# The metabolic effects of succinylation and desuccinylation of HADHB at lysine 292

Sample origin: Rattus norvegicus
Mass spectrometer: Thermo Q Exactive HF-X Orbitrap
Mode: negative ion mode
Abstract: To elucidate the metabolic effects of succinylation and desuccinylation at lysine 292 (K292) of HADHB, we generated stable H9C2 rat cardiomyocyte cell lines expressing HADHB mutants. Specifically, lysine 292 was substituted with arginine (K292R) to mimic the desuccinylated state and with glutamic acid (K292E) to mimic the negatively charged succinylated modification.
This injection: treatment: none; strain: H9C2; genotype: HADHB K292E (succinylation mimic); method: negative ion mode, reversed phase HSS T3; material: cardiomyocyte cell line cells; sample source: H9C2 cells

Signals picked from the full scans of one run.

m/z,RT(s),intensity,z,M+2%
393.258,477,8.9e5,-,-
378.222,477,8.3e5,-,-
518.387,477,7.6e5,-,-
583.039,477,6.7e5,-,-
479.356,477,5.4e5,-,-
130.040,478,6.0e6,-,-
157.051,478,5.6e6,-,-
171.067,478,4.9e6,-,-
172.062,478,4.4e6,-,-
118.040,478,4.4e6,-,-
132.055,478,4.2e6,-,-
186.077,478,4.1e6,-,-
159.067,478,3.0e6,-,-
225.089,478,2.7e6,-,-
198.078,478,2.2e6,-,-
184.062,478,1.8e6,-,-
200.093,478,1.3e6,-,-
315.075,478,6.1e5,-,-
355.284,479,2.7e6,1,-
374.044,479,7.7e5,-,-
317.224,480,3.8e6,1,31
413.283,480,3.2e6,1,-
319.264,480,2.9e6,-,-
371.064,480,1.4e6,-,-
363.184,480,1.2e6,-,-
723.129,480,1.2e6,-,-
722.127,480,9.9e5,-,-
375.036,480,9.1e5,-,-
87.002,480,7.6e5,-,-
280.015,480,6.6e5,-,-
595.531,480,5.6e5,-,-
341.270,480,1.6e6,-,-
224.028,480,1.5e6,-,-
225.025,480,9.2e5,-,-
327.254,481,3.0e6,1,-
351.185,482,3.7e6,1,-
89.023,483,5.9e6,-,-
119.034,483,5.3e6,-,-
286.220,483,5.1e6,1,-
149.009,483,2.6e6,-,-
87.008,483,2.1e6,-,-
240.060,483,2.0e6,-,-
386.273,483,1.6e6,-,-
121.028,483,1.1e6,-,-
766.543,483,1.1e6,-,-
399.311,483,1.1e6,-,-
129.055,483,1.0e6,-,-
171.102,483,9.2e5,-,-
115.039,483,8.2e5,-,-
447.062,483,7.1e5,-,-
112.051,483,6.5e5,-,-
229.214,483,6.3e5,-,-
255.193,483,6.2e5,-,-
137.023,483,6.1e5,-,-
332.267,483,5.8e5,-,-
233.154,483,5.0e5,-,-
120.056,484,6.2e6,-,-
186.077,484,6.1e6,-,-
92.024,484,5.9e6,-,-
118.040,484,5.9e6,-,-
132.055,484,5.5e6,-,-
171.067,484,5.1e6,-,-
147.067,484,5.1e6,-,-
159.067,484,4.4e6,-,-
121.051,484,4.2e6,-,-
213.089,484,3.9e6,-,-
116.024,484,3.8e6,-,-
198.078,484,3.6e6,-,-
134.035,484,3.4e6,-,-
91.029,484,3.4e6,-,-
225.088,484,3.4e6,-,-
90.009,484,3.2e6,-,-
109.040,484,3.1e6,-,-
205.073,484,3.0e6,-,-
158.047,484,2.6e6,-,-
124.051,484,2.6e6,-,-
122.035,484,2.5e6,-,-
184.062,484,2.2e6,-,-
117.019,484,2.1e6,-,-
104.024,484,2.0e6,-,-
188.093,484,1.9e6,-,-
108.019,484,1.8e6,-,-
252.100,484,1.8e6,-,-
148.051,484,1.7e6,-,-
105.045,484,1.7e6,-,-
173.082,484,1.7e6,-,-
143.035,484,1.7e6,-,-
169.051,484,1.6e6,-,-
210.078,484,1.6e6,-,-
237.089,484,1.6e6,-,-
161.082,484,1.5e6,-,-
93.008,484,1.4e6,-,-
212.094,484,1.3e6,-,-
196.062,484,1.2e6,-,-
120.019,484,1.2e6,-,-
148.062,484,1.2e6,-,-
199.073,484,1.2e6,-,-
174.078,484,1.2e6,-,-
182.046,484,1.2e6,-,-
136.050,484,1.2e6,-,-
149.046,484,1.2e6,-,-
146.071,484,1.1e6,-,-
183.067,484,1.1e6,-,-
173.046,484,1.0e6,-,-
161.045,484,9.6e5,-,-
164.046,484,9.2e5,-,-
185.082,484,9.2e5,-,-
160.062,484,9.0e5,-,-
266.116,484,8.5e5,-,-
134.071,484,7.9e5,-,-
189.077,484,7.3e5,-,-
95.024,484,7.2e5,-,-
188.057,484,7.2e5,-,-
183.004,484,7.2e5,-,-
146.035,484,7.1e5,-,-
156.055,484,6.5e5,-,-
142.040,484,5.8e5,-,-
96.008,484,5.8e5,-,-
134.059,484,5.3e5,-,-
110.035,484,5.1e5,-,-
639.558,485,2.6e6,1,-
255.265,485,1.6e6,-,-
166.040,485,9.0e5,-,-
613.542,486,5.7e6,1,-
793.167,486,1.3e6,1,91
167.037,486,7.9e5,-,-
129.018,486,5.1e5,-,-
293.248,486,1.9e6,1,-
283.265,486,1.6e6,-,-
225.007,486,6.9e5,-,-
411.151,486,6.6e5,-,-
353.269,486,6.4e5,-,-
225.061,486,6.0e5,-,-
141.016,487,5.9e5,-,-
105.018,487,5.5e5,-,-
420.224,487,5.5e5,-,-
186.077,488,2.8e6,-,-
163.062,488,2.5e6,-,-
146.054,488,8.5e5,-,-
111.019,488,6.0e5,-,-
106.032,489,7.5e5,-,-
187.073,489,5.3e5,-,-
414.287,489,5.5e5,-,-
672.491,489,5.0e5,-,-
544.450,490,7.1e5,-,-
794.498,490,4.9e5,-,-
464.313,491,3.2e6,-,-
771.517,491,2.2e6,-,-
769.498,491,8.6e5,1,-
841.505,492,7.5e5,1,55
685.501,492,7.2e5,1,-
791.549,492,7.1e5,-,-
818.508,492,5.5e5,-,-
378.223,493,8.9e5,-,-
865.499,493,5.6e5,-,-
515.346,493,4.9e5,-,-
714.510,493,7.4e5,1,-
323.258,494,1.9e6,1,-
613.544,494,8.2e5,-,-
155.035,494,7.0e5,-,-
480.310,495,1.6e6,-,-
752.557,495,1.2e6,-,-
421.368,495,9.4e5,-,-
765.529,495,8.1e5,-,-
721.503,495,8.0e5,-,-
737.537,495,6.8e5,-,-
699.518,495,5.1e5,-,-
747.516,496,3.8e6,-,-
639.557,496,1.5e6,1,-
760.531,496,9.7e5,-,-
344.241,496,9.1e5,1,-
740.523,496,8.1e5,-,-
788.523,496,5.4e5,-,-
351.290,496,2.6e6,1,-
627.558,496,2.0e6,1,-
700.528,496,2.0e6,1,-
742.539,496,1.8e6,1,-
307.299,496,1.4e6,-,-
716.525,496,1.4e6,1,-
738.506,496,7.9e5,-,-
339.289,496,6.7e5,-,-
674.508,496,5.3e5,1,-
751.548,497,3.4e6,-,-
724.529,497,2.7e6,-,-
720.495,497,1.7e6,-,-
767.550,497,1.6e6,1,-
736.529,497,1.3e6,-,-
726.544,497,1.1e6,-,-
372.275,497,9.9e5,1,-
792.559,497,8.4e5,-,-
672.500,497,7.4e5,-,-
734.514,497,6.9e5,-,-
762.537,497,5.9e5,1,-
119.034,499,5.8e6,-,-
84.008,499,3.5e6,-,-
108.019,499,1.0e6,-,-
94.004,499,7.9e5,-,-
90.009,499,3.8e6,-,-
92.010,499,2.5e6,-,-
92.024,499,1.8e6,-,-
600.515,499,1.6e6,1,26
333.280,499,1.5e6,1,-
296.258,500,2.7e6,1,-
463.278,500,1.1e6,1,28
393.310,501,1.1e6,1,-
252.100,501,9.2e5,-,-
338.251,502,1.4e6,1,-
425.201,502,9.7e5,1,-
147.084,502,7.2e5,-,-
112.051,503,8.3e5,-,-
106.031,503,5.8e5,-,-
307.265,503,1.8e6,-,-
509.457,504,2.2e6,1,-
359.296,505,4.9e5,-,-
489.277,506,4.3e6,-,-
679.509,506,7.9e5,-,-
91.020,506,1.7e6,-,-
106.031,506,9.3e5,-,-
297.047,508,4.1e6,1,14
314.078,509,5.8e6,-,-
149.009,509,3.4e6,-,-
315.074,509,3.3e6,1,-
93.000,509,2.5e6,-,-
645.132,509,1.6e6,-,-
166.039,509,1.5e6,-,-
647.125,509,1.3e6,1,33
167.037,509,1.1e6,-,-
321.280,509,1.1e6,1,-
646.127,509,8.6e5,-,-
225.062,509,7.6e5,-,-
350.307,509,5.3e5,-,-
579.361,510,1.7e6,1,54
570.467,510,1.4e6,1,28
224.028,510,1.2e6,-,-
130.040,511,6.1e6,-,-
133.051,511,4.9e6,-,-
157.051,511,4.4e6,-,-
172.062,511,4.2e6,-,-
120.056,511,3.7e6,-,-
92.024,511,3.6e6,-,-
132.055,511,3.5e6,1,-
186.077,511,3.3e6,-,-
147.067,511,2.9e6,-,-
171.067,511,2.8e6,-,-
159.067,511,2.4e6,-,-
134.035,511,2.3e6,-,-
205.073,511,2.1e6,-,-
213.089,511,2.0e6,-,-
163.062,511,2.0e6,-,-
124.050,511,1.8e6,-,-
198.078,511,1.8e6,-,-
225.089,511,1.5e6,-,-
158.047,511,1.4e6,-,-
184.062,511,1.3e6,-,-
105.045,511,1.3e6,-,-
122.035,511,1.3e6,-,-
107.024,511,1.3e6,-,-
148.051,511,1.3e6,-,-
104.024,511,1.1e6,-,-
237.089,511,1.0e6,-,-
143.035,511,1.0e6,-,-
210.077,511,9.2e5,-,-
200.094,511,9.0e5,-,-
173.082,511,8.8e5,-,-
182.046,511,8.6e5,-,-
136.051,511,7.6e5,-,-
185.082,511,7.0e5,-,-
174.077,511,6.5e5,-,-
148.062,511,6.1e5,-,-
96.008,511,5.6e5,-,-
134.071,511,5.2e5,-,-
118.040,512,4.2e6,-,-
121.051,512,2.6e6,-,-
109.040,512,2.3e6,-,-
108.019,512,1.3e6,-,-
351.289,512,8.8e5,1,-
175.061,512,8.8e5,-,-
120.019,512,8.3e5,-,-
463.278,512,7.0e5,-,-
189.078,512,5.5e5,-,-
394.279,513,3.0e6,-,-
490.281,513,1.3e6,1,-
341.270,513,1.3e6,-,-
393.310,513,1.2e6,1,-
396.346,513,5.2e5,-,-
627.557,513,1.7e6,1,-
137.023,513,5.3e5,-,-
105.018,513,5.3e5,-,-
144.991,513,5.2e5,-,-
90.009,515,6.5e6,-,-
120.056,515,5.5e6,-,-
172.062,515,5.5e6,-,-
118.040,515,5.3e6,-,-
92.024,515,5.1e6,-,-
186.077,515,4.4e6,-,-
132.055,515,4.4e6,-,-
171.067,515,4.0e6,-,-
147.067,515,3.8e6,-,-
134.035,515,3.7e6,-,-
116.024,515,3.3e6,-,-
91.029,515,3.3e6,-,-
121.051,515,3.3e6,-,-
124.050,515,2.9e6,-,-
205.073,515,2.5e6,-,-
117.019,515,2.1e6,-,-
163.061,515,2.1e6,-,-
158.046,515,1.9e6,-,-
122.035,515,1.9e6,-,-
104.024,515,1.7e6,-,-
93.008,515,1.6e6,-,-
108.019,515,1.6e6,-,-
148.051,515,1.5e6,-,-
144.056,515,1.4e6,-,-
173.082,515,1.4e6,-,-
120.019,515,1.4e6,-,-
121.028,515,1.4e6,-,-
155.035,515,1.3e6,-,-
173.046,515,1.1e6,-,-
212.094,515,1.1e6,-,-
183.066,515,1.1e6,-,-
146.071,515,1.1e6,-,-
171.101,515,1.0e6,-,-
136.050,515,1.0e6,-,-
160.062,515,9.3e5,-,-
175.061,515,9.2e5,-,-
94.004,515,9.1e5,-,-
132.019,515,8.4e5,-,-
112.051,515,8.2e5,-,-
99.019,515,7.5e5,-,-
123.055,515,7.4e5,-,-
178.062,515,7.1e5,-,-
150.066,515,6.5e5,-,-
188.057,515,6.5e5,-,-
96.008,515,6.4e5,-,-
110.035,515,5.7e5,-,-
187.073,515,5.5e5,-,-
150.030,515,5.3e5,-,-
179.056,515,5.1e5,-,-
97.003,515,5.1e5,-,-
123.019,515,4.8e5,-,-
297.279,516,2.9e6,1,-
171.138,516,7.1e5,-,-
141.016,516,1.3e6,-,-
311.295,516,9.7e5,-,-
233.154,516,6.0e5,-,-
703.547,516,5.9e5,-,-
421.368,516,5.3e5,-,-
371.064,517,7.7e5,1,-
425.202,517,5.1e5,-,-
172.062,518,4.3e6,-,-
155.035,518,1.2e6,-,-
423.383,519,7.1e5,-,-
719.489,519,5.5e5,-,-
283.206,520,1.2e6,-,-
384.294,520,7.4e5,-,-
338.253,520,7.0e5,-,-
367.321,520,5.7e5,-,-
166.017,520,2.5e6,-,-
446.377,520,1.2e6,-,-
119.975,520,9.5e5,-,-
793.502,520,8.9e5,-,-
546.419,520,5.9e5,-,-
135.894,520,5.4e5,-,-
356.263,521,5.0e6,1,-
134.894,521,4.6e6,-,-
383.190,521,2.8e6,1,-
152.001,521,2.6e6,-,-
444.313,521,2.4e6,-,-
337.275,521,1.1e6,-,-
284.516,521,8.9e5,-,-
135.970,521,8.4e5,-,-
344.287,521,8.1e5,-,-
475.366,521,7.7e5,-,-
384.258,521,7.0e5,-,-
368.263,521,6.3e5,-,-
103.002,521,5.3e5,-,-
136.891,522,1.9e6,-,-
576.497,522,1.1e6,-,-
760.518,522,7.5e5,-,-
146.996,522,7.0e5,-,-
680.576,522,5.6e5,-,-
377.281,523,1.2e6,-,-
529.392,523,6.7e5,-,-
130.040,523,4.7e6,-,-
157.051,523,4.2e6,-,-
133.051,523,4.1e6,-,-
186.077,523,4.0e6,-,-
172.062,523,3.6e6,-,-
132.056,523,3.5e6,-,-
120.056,523,3.4e6,-,-
118.040,523,3.3e6,-,-
147.067,523,3.1e6,-,-
92.024,523,2.9e6,-,-
159.067,523,2.8e6,-,-
121.051,523,2.7e6,-,-
134.035,523,2.2e6,-,-
205.073,523,1.9e6,-,-
124.051,523,1.7e6,-,-
163.062,523,1.5e6,-,-
237.090,523,1.2e6,-,-
